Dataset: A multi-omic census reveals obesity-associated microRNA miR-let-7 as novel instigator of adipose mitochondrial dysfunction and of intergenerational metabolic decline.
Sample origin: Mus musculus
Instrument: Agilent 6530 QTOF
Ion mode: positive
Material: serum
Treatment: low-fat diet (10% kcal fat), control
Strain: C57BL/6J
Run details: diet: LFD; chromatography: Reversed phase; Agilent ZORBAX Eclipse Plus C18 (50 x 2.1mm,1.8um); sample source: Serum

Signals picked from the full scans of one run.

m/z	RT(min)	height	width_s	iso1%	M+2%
180.990	2.81	1.1e3	32	-	-
110.012	2.82	1.7e3	18	-	-
113.963	2.82	7.9e2	7	-	-
131.930	2.82	1.2e3	9	-	-
90.509	2.84	1.2e3	3	-	-
257.967	2.84	1.0e3	4	-	-
186.075	2.84	8.7e2	9	-	-
148.095	2.84	8.3e2	5	-	-
146.072	2.85	1.0e3	9	-	-
151.097	2.86	9.0e2	4	-	-
198.000	2.86	8.2e2	2	-	-
91.505	2.86	7.2e2	6	-	-
234.950	2.87	7.9e2	9	-	-
223.991	2.87	1.2e3	5	-	-
159.967	2.87	8.4e2	8	-	-
108.962	2.87	8.3e2	5	-	-
119.090	2.87	7.1e2	10	-	-
131.929	2.88	1.1e3	16	-	-
140.961	2.88	1.0e3	4	-	-
419.311	2.88	7.9e2	2	-	-
142.053	2.88	7.4e2	3	-	-
194.118	2.89	1.1e3	16	-	-
223.107	2.90	1.2e3	4	-	-
227.995	2.91	2.4e3	4	-	-
115.040	2.91	3.4e3	4	-	-
87.045	2.91	1.4e3	4	-	-
151.093	2.91	9.0e2	8	-	-
212.018	2.91	7.3e2	2	-	-
113.963	2.91	7.1e2	23	-	-
224.126	2.92	1.4e3	6	-	-
203.014	2.92	1.1e3	2	-	-
161.079	2.93	1.6e3	5	-	-
195.998	2.93	1.0e3	6	-	-
245.150	2.93	8.0e2	5	-	-
123.093	2.94	8.0e2	4	-	-
99.044	2.95	1.8e3	4	-	-
178.120	2.95	1.2e3	7	-	-
68.994	2.95	8.4e2	11	-	-
90.008	2.95	1.3e3	2	-	-
183.987	2.95	1.0e3	13	-	-
